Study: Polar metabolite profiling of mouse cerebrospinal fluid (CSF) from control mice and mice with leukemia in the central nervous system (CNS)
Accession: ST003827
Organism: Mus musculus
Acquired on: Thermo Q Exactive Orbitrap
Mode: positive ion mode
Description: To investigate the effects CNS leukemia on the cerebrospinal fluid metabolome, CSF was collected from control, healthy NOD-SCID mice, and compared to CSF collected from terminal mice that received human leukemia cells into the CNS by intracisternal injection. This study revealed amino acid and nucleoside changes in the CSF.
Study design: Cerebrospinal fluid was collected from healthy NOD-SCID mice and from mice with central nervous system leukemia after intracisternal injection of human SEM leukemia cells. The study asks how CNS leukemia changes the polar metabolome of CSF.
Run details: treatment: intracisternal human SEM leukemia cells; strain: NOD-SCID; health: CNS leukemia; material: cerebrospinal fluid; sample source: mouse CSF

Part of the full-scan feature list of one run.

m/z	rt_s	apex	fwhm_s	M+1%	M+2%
230.102	191	5.5e5	32	-	-
341.043	191	3.8e5	16	-	-
144.102	191	3.8e5	19	-	-
302.123	191	3.2e5	24	-	-
306.108	191	3.0e5	21	-	-
229.154	191	2.7e5	45	-	-
289.055	191	2.5e5	19	-	-
72.081	191	2.2e5	14	-	-
112.087	191	2.1e5	13	-	-
90.055	192	2.4e6	14	-	-
192.086	192	1.0e6	22	-	-
253.081	192	8.3e5	30	-	-
228.195	192	7.4e5	85	-	-
490.109	192	7.2e5	19	-	-
428.274	192	5.1e5	59	-	-
292.226	192	4.0e5	27	-	-
233.914	192	3.8e5	16	-	-
316.174	192	3.2e5	43	-	-
139.039	192	3.1e5	26	-	-
199.156	192	2.7e5	18	-	-
237.086	194	1.8e6	21	-	-
120.065	194	1.7e6	35	-	-
240.086	194	1.6e6	30	-	-
335.084	194	1.3e6	16	-	-
284.196	194	9.8e5	51	-	-
124.087	194	7.5e5	102	-	-
142.122	194	6.1e5	38	-	-
216.050	194	5.4e5	10	-	-
187.079	194	4.8e5	27	-	-
184.084	194	4.7e5	16	-	-
172.116	194	3.8e5	67	-	-
284.076	194	3.6e5	40	-	-
186.112	194	3.5e5	32	-	-
267.144	194	3.4e5	18	-	-
235.912	194	3.2e5	13	-	-
280.128	194	2.9e5	48	-	-
238.045	194	2.8e5	11	-	-
248.185	194	2.5e5	19	-	-
298.139	194	2.5e5	22	-	-
462.077	194	2.3e5	11	-	-
325.067	194	2.0e5	13	-	-
146.081	196	2.4e6	18	-	-
283.092	196	2.4e6	21	13	-
148.097	196	2.1e6	22	-	-
184.108	196	1.9e6	16	-	-
159.076	196	1.5e6	35	-	-
196.108	196	1.4e6	32	-	-
248.237	196	7.4e5	29	-	-
314.086	196	7.2e5	25	-	-
498.042	196	6.4e5	37	-	-
174.102	196	4.2e5	25	-	-
194.092	196	4.1e5	62	-	-
164.067	196	4.1e5	38	-	-
220.107	196	3.7e5	69	-	-
306.117	196	3.5e5	59	-	-
309.107	196	3.1e5	69	-	-
215.055	196	3.0e5	43	-	-
271.100	196	2.4e5	18	-	-
358.160	196	2.2e5	10	-	-
170.117	197	2.2e6	32	-	-
233.185	197	1.2e6	21	-	-
188.128	197	1.0e6	33	-	-
327.118	197	7.5e5	48	-	-
413.137	197	5.3e5	27	-	-
256.128	197	5.2e5	54	-	-
431.383	197	4.7e5	58	-	-
248.112	197	4.2e5	33	-	-
250.180	197	4.1e5	29	-	-
262.201	197	4.0e5	48	-	-
261.060	197	3.9e5	70	-	-
124.112	197	3.6e5	48	-	-
483.076	197	3.6e5	24	-	-
231.133	197	3.3e5	27	-	-
451.025	197	2.8e5	21	-	-
265.081	197	2.4e5	21	-	-
125.096	197	2.0e5	13	-	-
153.091	197	2.0e5	18	-	-
137.090	199	3.3e5	18	-	-
130.086	200	1.8e6	19	-	-
278.211	200	4.1e5	35	-	-
254.113	200	3.9e5	73	-	-
266.122	200	3.6e5	27	-	-
154.086	200	3.6e5	46	-	-
325.102	200	3.2e5	76	-	-
265.129	200	3.1e5	19	-	-
357.128	200	3.1e5	19	-	-
192.123	200	2.8e5	10	-	-
108.044	200	2.5e5	16	-	-
200.164	200	2.1e5	10	-	-
87.092	200	2.0e5	13	-	-
212.102	202	1.4e6	25	-	-
279.058	202	1.4e6	33	-	-
210.039	202	7.2e5	16	-	-
157.133	202	3.6e5	70	-	-
313.053	202	2.6e5	24	-	-
468.034	202	2.6e5	10	-	-
352.140	204	1.4e6	13	17	-
340.113	204	9.1e5	54	-	-
257.065	204	6.9e5	14	-	-
286.139	204	4.5e5	32	-	-
